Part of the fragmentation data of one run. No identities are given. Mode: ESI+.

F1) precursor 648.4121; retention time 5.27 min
73.0309   1287
80.0569   1042
87.0468   1173
89.0626   6538
90.0666   360
102.0706   3345
103.0428   335
113.0625   410
115.0785   360
117.0947   618
124.0843   3357
131.0737   589
133.0896   10000
134.0934   734
144.0809   1930
146.0978   1831
155.1026   1129
166.0947   1154
168.1119   382
175.1003   575
177.1172   4983
178.1211   540
188.1084   747
190.1249   380
199.1312   253
210.1228   423
221.1449   1346
265.1727   297
303.1788   325
349.1924   351
393.2200   506
437.2479   533
481.2754   399
525.3030   435
569.3278   320
613.3605   391

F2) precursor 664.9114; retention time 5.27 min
73.0310   1310
80.0574   1128
87.0469   1327
89.0626   6602
90.0665   289
102.0707   3254
111.0759   352
113.0629   347
115.0788   274
117.0946   500
124.0841   3562
131.0736   555
133.0897   10000
134.0928   606
144.0809   1146
146.0978   1538
155.1033   1041
159.1057   270
166.0942   973
168.1116   486
175.1007   409
177.1170   4507
178.1203   364
188.1089   576
190.1248   263
199.1299   291
210.1216   340
221.1445   976
265.1720   293
393.2192   211
437.2474   247
569.3298   204

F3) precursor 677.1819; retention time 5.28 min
73.0315   1577
73.0678   223
80.0578   1270
87.0475   1577
89.0631   7041
90.0666   351
102.0713   3162
111.0767   334
113.0639   455
115.0792   306
117.0952   484
124.0849   3542
131.0746   699
133.0905   10000
134.0939   594
144.0819   1010
146.0988   1698
155.1041   1138
159.1066   252
166.0961   912
168.1128   524
175.1021   552
177.1183   4512
178.1219   417
188.1096   541
190.1261   213
199.1318   332
210.1231   296
221.1458   1011
232.1374   218
265.1738   248
437.2507   235
613.3602   203
657.3881   211

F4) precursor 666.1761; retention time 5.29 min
73.0315   1282
73.0679   215
80.0578   1398
87.0474   1385
89.0632   6675
90.0659   260
102.0713   3462
103.0430   238
111.0773   358
113.0634   348
115.0797   307
117.0949   624
124.0849   3577
131.0742   676
133.0905   10000
134.0937   703
144.0823   882
146.0988   1620
155.1045   1036
159.1067   310
166.0958   826
168.1123   484
175.1018   421
177.1181   4211
178.1222   366
188.1094   343
199.1316   249
210.1237   240
221.1458   834
232.1360   203
265.1747   226
303.1805   311
657.3876   200

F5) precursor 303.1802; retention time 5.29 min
120.0851   292
124.0800   803
148.0808   797
166.0918   1050
174.0977   266
180.1076   492
187.1293   247
198.1339   324
199.1410   241
202.1296   258
213.1104   414
214.1173   620
215.1252   1935
215.1618   592
216.1286   277
226.1301   548
227.1270   444
228.1334   1118
229.1403   860
230.1484   1425
231.1541   334
243.1574   10000
244.1612   1343
246.1435   221
267.1581   229
274.1409   246
285.1695   218
288.1562   304
303.1807   1792

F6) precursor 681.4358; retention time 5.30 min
73.0316   954
80.0578   1077
87.0472   1263
89.0632   6450
90.0665   293
102.0713   2764
111.0764   358
113.0637   468
117.0951   513
124.0849   3118
131.0741   723
133.0906   10000
134.0937   665
144.0818   1804
146.0987   2137
155.1042   1017
166.0956   1410
168.1119   713
175.1019   565
177.1182   4829
178.1212   454
188.1092   760
190.1265   323
199.1328   356
210.1227   334
221.1458   1221
232.1363   300
265.1733   400
303.1801   361
349.1951   305
393.2214   428
437.2504   486
481.2785   399
569.3319   314
613.3628   291
657.3892   331

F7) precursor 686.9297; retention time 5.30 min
73.0314   1476
80.0578   1310
87.0474   1456
89.0632   6499
90.0667   283
102.0712   3357
111.0767   345
113.0634   326
115.0798   222
117.0952   609
124.0850   3516
131.0744   700
133.0906   10000
134.0941   574
144.0820   1050
146.0986   1702
155.1041   1082
159.1063   264
166.0958   762
168.1125   542
175.1015   526
177.1182   4375
178.1216   389
188.1091   397
199.1319   257
210.1238   247
221.1460   950
265.1731   208

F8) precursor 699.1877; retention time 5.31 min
73.0305   1277
80.0566   1086
87.0463   1508
89.0620   6802
90.0654   356
102.0700   3079
111.0755   293
113.0625   360
115.0781   327
117.0936   592
124.0834   3235
131.0727   668
133.0888   10000
134.0924   671
144.0797   1005
146.0969   1643
155.1024   1126
159.1053   283
166.0934   681
168.1105   604
175.0996   492
177.1158   4663
178.1195   424
188.1070   349
190.1240   248
199.1299   334
210.1206   213
221.1429   922
265.1694   263

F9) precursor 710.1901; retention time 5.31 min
73.0306   1011
80.0568   1025
87.0464   1246
89.0620   5664
90.0656   278
102.0700   2891
111.0750   282
113.0624   353
115.0782   269
117.0938   613
124.0834   3250
131.0728   649
133.0889   10000
134.0920   611
144.0800   1122
146.0968   1942
155.1022   1159
159.1055   334
166.0936   955
168.1104   584
175.0996   547
177.1160   4856
178.1194   454
188.1072   522
190.1243   267
199.1296   335
210.1212   312
221.1431   1152
232.1340   253
265.1699   287
481.2710   212
701.4067   209

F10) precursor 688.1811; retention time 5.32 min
73.0310   1432
80.0568   1284
87.0463   1459
89.0620   6074
90.0655   278
102.0701   3296
103.0411   285
111.0752   379
113.0621   375
115.0780   249
117.0935   767
124.0834   3318
131.0730   595
133.0889   10000
134.0922   555
144.0801   960
146.0966   1799
155.1025   1029
159.1059   253
166.0936   729
168.1100   576
175.0993   592
177.1159   4661
178.1194   354
188.1079   365
190.1236   212
199.1302   207
210.1209   238
221.1440   801
265.1707   232
657.3786   282

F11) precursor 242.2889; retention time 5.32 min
100.1145   2664
128.1465   418
130.1620   914
142.1621   10000
143.1657   679
184.2099   1921
185.2131   202
186.2259   3525
187.2291   336
242.2894   7393

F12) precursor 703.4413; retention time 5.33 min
73.0308   1031
80.0569   1142
87.0465   1296
89.0621   6655
90.0653   356
102.0700   3101
113.0615   400
117.0941   550
124.0833   3164
131.0733   701
133.0888   10000
134.0919   701
144.0801   1797
146.0970   1948
155.1022   1052
159.1048   382
166.0934   1241
168.1112   839
175.0985   590
177.1161   5557
178.1187   529
188.1072   708
190.1247   400
199.1292   348
210.1209   342
221.1430   1466
232.1345   387
265.1705   360
349.1891   320
393.2181   404
437.2444   475
458.2149   395
481.2744   384
569.3280   343
657.3803   302
701.4064   449

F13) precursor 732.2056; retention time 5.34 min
73.0304   1117
80.0567   1005
87.0463   1355
89.0619   5757
90.0655   257
102.0699   2690
111.0750   318
113.0622   387
115.0776   277
117.0934   620
124.0831   3198
131.0728   714
133.0886   10000
134.0921   682
144.0800   1018
146.0966   1793
155.1021   1136
159.1043   266
166.0934   847
168.1101   665
175.0997   555
177.1155   4531
178.1189   357
188.1069   498
190.1239   265
199.1288   394
210.1205   256
221.1427   1165
265.1700   311

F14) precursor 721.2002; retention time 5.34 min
73.0305   1063
80.0567   1205
87.0461   1353
89.0618   5986
90.0656   307
102.0698   2930
111.0749   298
113.0623   347
115.0776   267
117.0932   545
124.0831   3386
131.0726   636
133.0887   10000
134.0914   637
144.0795   914
146.0966   1980
155.1023   1230
159.1045   252
166.0929   610
168.1102   624
175.0995   572
177.1155   4529
178.1195   449
188.1076   327
190.1241   213
199.1291   356
221.1425   958
265.1689   253

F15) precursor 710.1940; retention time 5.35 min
73.0306   1157
80.0564   1412
87.0462   1649
89.0618   6211
90.0648   260
102.0698   3066
111.0756   352
113.0622   335
115.0785   229
117.0932   538
124.0833   3491
131.0724   634
133.0886   10000
134.0920   717
144.0803   688
146.0967   1787
155.1019   1304
159.1052   360
166.0932   866
168.1099   612
175.0985   486
177.1154   4377
178.1191   413
188.1065   457
190.1226   223
199.1289   488
221.1431   1084
232.1344   202
265.1710   296
458.2176   316
459.2203   238
525.2961   230

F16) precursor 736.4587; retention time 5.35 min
73.0304   1049
80.0568   978
87.0462   1444
89.0619   6123
90.0649   314
102.0698   2551
111.0753   257
113.0620   383
115.0777   316
117.0935   723
124.0832   3062
131.0725   661
133.0884   10000
134.0918   705
144.0796   1791
146.0965   1792
155.1021   1085
159.1043   278
166.0933   1323
168.1103   794
175.0990   535
177.1155   5205
178.1196   439
188.1071   840
190.1233   403
199.1290   414
210.1203   464
221.1425   1355
232.1335   292
265.1693   412
393.2166   331
437.2448   437
481.2719   273
525.2974   276
569.3265   280
701.4092   298

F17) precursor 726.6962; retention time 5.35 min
73.0306   990
73.0667   206
80.0566   1208
87.0462   1564
89.0620   6138
90.0651   274
102.0699   2976
111.0751   309
113.0628   405
115.0775   353
117.0939   618
124.0830   3401
131.0728   762
133.0885   10000
134.0921   578
144.0800   1113
146.0965   1842
155.1019   1052
157.0892   209
159.1048   378
166.0935   1069
168.1103   779
175.0986   519
177.1158   4775
178.1187   333
188.1072   611
190.1234   250
199.1295   373
210.1203   372
221.1424   1009
265.1688   301
393.2151   264
437.2462   276
657.3797   276
701.4078   277

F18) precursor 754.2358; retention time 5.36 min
73.0322   1223
80.0582   1026
87.0480   1566
89.0636   6094
90.0673   308
102.0719   2988
111.0772   296
113.0645   416
115.0799   260
117.0957   695
124.0858   3374
131.0754   786
133.0913   10000
134.0947   648
144.0825   666
146.0997   1998
155.1052   1349
159.1076   317
166.0970   691
168.1137   687
175.1031   522
177.1192   4587
178.1225   402
188.1102   402
190.1276   277
199.1334   403
210.1249   236
219.1313   219
221.1470   1070
265.1750   293

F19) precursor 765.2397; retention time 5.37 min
73.0319   840
80.0582   812
87.0479   1268
89.0637   5454
90.0671   233
102.0719   2563
111.0775   233
113.0644   402
115.0800   282
117.0957   668
124.0857   3389
131.0753   792
133.0913   10000
134.0947   690
144.0828   896
146.0995   2075
155.1050   1290
159.1082   313
166.0968   776
168.1137   783
175.1032   635
177.1191   4800
178.1226   376
188.1110   475
190.1276   269
199.1330   505
210.1243   266
219.1307   216
221.1468   1100
265.1747   330
309.2027   202

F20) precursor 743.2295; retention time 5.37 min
73.0321   1310
80.0581   1190
87.0481   1621
89.0637   6401
90.0674   294
102.0719   3208
111.0774   437
113.0643   379
115.0798   264
117.0956   695
124.0857   3762
131.0753   817
133.0914   10000
134.0949   594
144.0828   698
146.0994   2223
155.1054   1532
159.1082   280
166.0969   581
168.1136   737
175.1025   534
177.1192   4617
178.1228   326
188.1111   316
190.1284   346
199.1335   423
221.1472   975
265.1763   231

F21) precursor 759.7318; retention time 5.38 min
73.0321   1036
80.0581   998
87.0479   1500
89.0636   6304
90.0673   300
102.0718   2786
111.0774   315
113.0642   495
115.0799   337
117.0959   773
124.0857   3518
131.0751   713
133.0912   10000
134.0946   633
144.0827   1151
146.0995   2009
155.1052   1191
159.1082   307
166.0965   790
168.1136   764
175.1038   553
177.1190   4724
178.1224   348
188.1102   503
190.1277   372
199.1326   322
210.1251   266
219.1305   225
221.1478   1073
265.1758   289
393.2238   223
437.2528   205
481.2802   201

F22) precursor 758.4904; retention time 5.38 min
73.0319   809
73.0679   268
80.0583   890
87.0476   1339
89.0636   6406
90.0675   247
102.0719   2898
111.0781   316
113.0647   417
115.0795   330
117.0957   640
124.0855   3208
131.0750   775
133.0912   10000
134.0949   579
144.0827   1334
146.0997   1946
155.1052   1094
159.1086   332
166.0966   1086
168.1134   740
175.1021   588
177.1190   5000
178.1229   451
188.1105   565
190.1286   437
199.1333   379
210.1240   283
221.1468   1401
232.1375   230
265.1753   343
393.2233   232
437.2530   333
657.3926   230
701.4187   264
745.4534   230

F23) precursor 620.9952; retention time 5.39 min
73.0313   2281
80.0575   1787
87.0472   1737
89.0629   7378
90.0664   329
102.0710   4143
111.0764   435
113.0634   373
115.0791   338
117.0948   579
124.0846   4036
131.0743   630
133.0901   10000
134.0935   697
144.0811   305
146.0982   1760
155.1037   971
159.1065   284
168.1119   403
175.1017   454
177.1175   3745
178.1207   313
221.1451   571

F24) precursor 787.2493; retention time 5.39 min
73.0312   912
80.0576   1021
87.0472   1471
89.0629   5454
90.0656   214
102.0709   2825
111.0768   262
113.0632   445
115.0791   284
117.0946   721
124.0845   3511
131.0743   724
133.0902   10000
134.0934   652
144.0814   612
146.0984   2040
155.1038   1422
159.1064   355
166.0950   591
168.1117   733
175.1012   619
177.1176   4883
178.1208   400
188.1089   372
190.1257   298
199.1315   483
221.1451   1165
265.1727   359

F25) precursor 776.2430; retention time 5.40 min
73.0313   886
73.0679   206
80.0574   1013
87.0473   1473
89.0629   6284
90.0663   327
102.0708   3181
111.0776   243
113.0639   444
115.0787   267
117.0945   693
124.0846   3777
131.0746   869
133.0902   10000
134.0934   665
144.0813   671
146.0981   2078
155.1040   1438
159.1052   287
166.0949   516
168.1122   803
175.1017   576
177.1174   4316
178.1210   405
188.1090   270
190.1257   354
199.1316   506
219.1289   233
221.1454   1015
265.1718   255

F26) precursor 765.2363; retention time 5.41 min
73.0315   787
80.0576   1104
87.0477   1425
89.0630   6099
90.0668   254
102.0708   3291
111.0766   335
113.0633   530
115.0786   286
117.0948   716
124.0848   3752
131.0744   840
133.0902   10000
134.0934   564
137.0675   335
144.0809   759
146.0988   1970
155.1035   1281
159.1057   457
166.0941   478
168.1121   806
175.1011   696
177.1176   5186
178.1203   356
188.1085   333
190.1282   277
199.1308   328
210.1232   215
219.1289   277
221.1447   1002
265.1717   285

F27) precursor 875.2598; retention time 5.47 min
73.0275   727
80.0532   630
87.0426   1488
89.0582   5122
90.0615   280
102.0656   2430
111.0705   243
113.0577   571
115.0724   244
117.0885   848
124.0781   2949
131.0678   867
133.0832   10000
134.0863   600
144.0738   747
146.0906   1984
155.0959   1190
159.0983   390
161.1145   239
166.0864   735
168.1030   825
175.0924   829
177.1083   5044
178.1114   430
188.0988   506
190.1155   353
199.1207   506
219.1182   279
221.1333   1406
232.1246   229
265.1583   374

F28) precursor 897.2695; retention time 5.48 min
73.0274   714
80.0533   673
87.0427   1526
89.0582   5024
90.0612   237
102.0656   2260
111.0708   243
113.0576   511
115.0728   306
117.0887   871
124.0781   2866
131.0675   948
133.0831   10000
134.0866   685
144.0739   830
146.0906   1898
155.0955   1355
157.0828   251
159.0981   393
161.1143   247
166.0863   754
168.1030   917
175.0923   925
177.1084   5288
178.1117   430
188.0989   522
190.1158   381
199.1211   598
210.1122   317
219.1169   350
221.1337   1442
232.1241   223
265.1586   459
309.1827   264

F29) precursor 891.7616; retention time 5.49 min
73.0277   538
80.0534   708
87.0425   1333
89.0583   5020
90.0618   229
102.0656   2068
113.0571   456
115.0729   321
117.0883   833
124.0783   2585
131.0675   798
133.0830   10000
134.0862   502
144.0739   1299
146.0907   2004
155.0963   1150
157.0820   251
159.0986   441
161.1127   253
166.0865   1069
168.1036   915
175.0921   745
177.1084   4600
178.1118   410
188.0995   757
190.1158   415
199.1211   552
201.1072   215
210.1113   464
219.1190   272
221.1334   1403
232.1242   262
254.1368   244
265.1589   338
309.1815   243

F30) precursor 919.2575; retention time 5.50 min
73.0253   634
80.0508   657
87.0401   1390
89.0556   4958
90.0592   223
102.0628   2065
113.0539   563
115.0697   306
117.0854   858
124.0744   2783
131.0636   889
133.0792   10000
134.0823   600
144.0696   939
146.0864   1954
155.0911   1346
157.0779   244
159.0935   422
161.1086   259
166.0812   920
168.0984   834
175.0872   855
177.1032   5249
178.1063   467
188.0934   581
190.1102   402
199.1148   533
201.1013   226
210.1056   378
219.1108   301
221.1268   1438
232.1177   306
254.1302   213
265.1507   423
309.1743   284

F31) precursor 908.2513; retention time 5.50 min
73.0253   629
73.0618   293
80.0508   551
87.0399   1458
89.0555   5332
90.0589   267
102.0627   2180
111.0674   229
113.0544   514
115.0688   255
117.0853   950
124.0743   2966
131.0635   989
133.0791   10000
134.0825   580
144.0694   912
146.0866   2135
155.0910   1334
157.0780   273
159.0930   401
161.1092   255
166.0815   1033
168.0986   958
175.0869   863
177.1032   5244
178.1066   392
188.0936   526
190.1095   429
199.1147   644
210.1053   357
219.1114   341
221.1268   1405
232.1175   232
243.1406   236
265.1494   421
309.1743   257

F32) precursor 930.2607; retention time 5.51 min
73.0252   635
73.0618   213
80.0512   590
87.0401   1392
89.0556   5249
90.0590   231
102.0626   2067
113.0542   555
115.0697   355
117.0853   906
124.0744   2566
131.0635   789
133.0792   10000
134.0828   624
144.0697   1082
146.0863   2079
155.0910   1241
157.0771   254
159.0936   456
161.1092   290
166.0813   1127
168.0984   903
175.0871   778
177.1033   5283
178.1072   413
188.0938   746
190.1103   383
199.1150   548
201.1018   213
210.1051   433
219.1110   309
221.1270   1454
232.1166   363
254.1296   248
265.1503   495
309.1751   255

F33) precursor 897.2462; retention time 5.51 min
73.0250   581
80.0510   578
87.0400   1504
89.0558   4368
90.0591   253
102.0626   2133
113.0544   547
115.0689   277
117.0861   651
124.0744   2629
131.0637   902
133.0791   10000
134.0830   692
144.0692   1278
146.0865   2047
155.0914   1157
157.0786   289
159.0934   364
161.1094   289
166.0817   992
168.0986   1047
175.0872   770
177.1033   5195
178.1062   407
188.0936   583
190.1097   348
199.1144   577
201.1014   224
210.1058   583
212.1224   220
219.1102   358
221.1264   1421
232.1151   269
254.1295   226
265.1508   432
309.1738   329

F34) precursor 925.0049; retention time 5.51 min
73.0256   478
73.0616   277
80.0510   503
87.0402   1367
89.0557   5122
90.0585   227
102.0628   1777
113.0543   587
115.0701   232
117.0849   992
124.0744   2673
131.0634   889
133.0792   10000
134.0826   613
144.0694   1278
146.0862   1935
155.0913   1139
157.0768   279
159.0943   474
161.1093   321
166.0816   1384
168.0985   731
175.0869   609
177.1031   4788
178.1056   410
188.0937   969
190.1098   432
199.1145   393
210.1057   597
212.1214   220
219.1122   312
221.1280   1366
232.1169   465
254.1299   417
265.1506   495
309.1735   287

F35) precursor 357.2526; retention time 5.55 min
81.0645   1826
93.0633   2095
95.0789   3884
105.0626   2722
107.0779   4514
109.0934   4448
119.0769   3818
121.0924   4568
133.0916   5962
135.1072   6953
145.0907   2507
147.1064   6865
149.1213   4895
159.1054   2644
161.1208   6221
163.1000   1256
163.1366   2644
173.1203   1821
175.1354   3396
177.1141   1498
181.1091   1235
187.1346   2537
189.1494   2598
193.1082   1265
195.1236   2035
201.1494   3958
203.1648   1473
215.1637   5796
221.1366   1643
229.1793   1421
243.1932   1324
247.1511   2852
261.1660   1912
275.1808   2234
321.2358   1218
357.2531   10000

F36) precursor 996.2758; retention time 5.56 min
73.0232   447
80.0496   497
87.0383   1401
89.0538   4968
102.0602   1692
113.0513   438
117.0831   881
124.0716   2369
131.0601   745
133.0765   10000
134.0799   752
144.0669   1287
146.0830   2296
155.0874   1261
157.0735   488
159.0899   428
161.1057   289
166.0777   1667
168.0949   1185
175.0839   966
177.0995   5122
178.1039   656
188.0897   1101
190.1065   564
199.1114   627
201.0976   291
210.1004   537
212.1179   346
219.1077   370
221.1220   1609
232.1120   597
254.1222   389
265.1453   566
309.1680   520
353.1925   269
357.2518   341

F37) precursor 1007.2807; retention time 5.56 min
73.0229   350
80.0492   490
87.0384   1393
89.0536   4507
102.0607   1572
113.0513   494
115.0668   360
117.0825   762
124.0719   2451
131.0610   910
133.0763   10000
134.0796   615
144.0669   1306
146.0834   1981
155.0876   1049
157.0757   372
159.0898   412
166.0782   1335
168.0947   1003
175.0838   836
177.0995   5449
178.1023   419
188.0892   812
190.1053   422
199.1107   776
201.0969   417
210.1001   593
219.1064   479
221.1221   1703
232.1127   493
254.1248   313
265.1453   564
309.1680   327
357.2533   1770
358.2560   513
631.1071   306

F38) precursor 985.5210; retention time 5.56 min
73.0239   677
87.0384   1462
89.0535   4604
102.0604   1655
113.0530   664
117.0830   815
124.0715   2852
131.0612   892
133.0763   10000
134.0797   701
144.0665   1224
146.0829   2039
155.0875   1367
166.0780   1522
168.0954   670
175.0832   961
177.0992   5327
178.1040   632
188.0892   974
210.1013   883
221.1217   1274
265.1465   619
357.2528   2172
397.2417   1801
413.2148   789
493.1563   749
511.1658   2476
512.1673   739
517.1833   1345
529.1758   4753
530.1798   1034
547.1862   1234
787.4668   748
885.4210   8438
886.4250   5034
887.4289   1473

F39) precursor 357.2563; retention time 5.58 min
81.0654   2605
93.0645   3223
95.0801   5093
105.0633   4011
107.0789   6514
109.0945   5405
119.0781   5103
121.0936   5718
123.1091   1476
131.0772   1523
133.0928   6992
135.1084   8320
145.0923   2969
147.1075   8047
149.1231   5591
159.1069   3723
161.1225   6567
163.1376   2335
173.1215   2590
175.1374   4797
177.1168   1444
181.1105   1429
187.1365   2712
189.1520   2737
195.1259   2744
201.1512   4182
203.1667   1481
215.1659   6675
221.1396   2001
229.1808   2280
243.1948   1953
247.1537   3181
261.1681   2524
275.1831   2271
321.2375   1661
357.2564   10000

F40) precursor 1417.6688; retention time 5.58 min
339.2469   540
357.2566   10000
358.2598   2659
359.2625   384
375.2661   2288
376.2696   584
473.2273   258
749.5237   400
767.5335   719
768.5371   382
785.5424   223
847.4843   417
848.4869   216
865.4948   504
866.4982   272

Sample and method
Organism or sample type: Homo sapiens
Instrument: maXis
Study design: Untargeted LC-MS/MS of human fecal swab extracts to test swab collection and wash extraction for a feeding study. Samples are fecal swabs, run with extraction blanks and standard mixes.
Extract: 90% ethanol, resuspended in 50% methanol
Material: feces (swab extract)
Method: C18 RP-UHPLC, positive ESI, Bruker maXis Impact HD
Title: feeding study
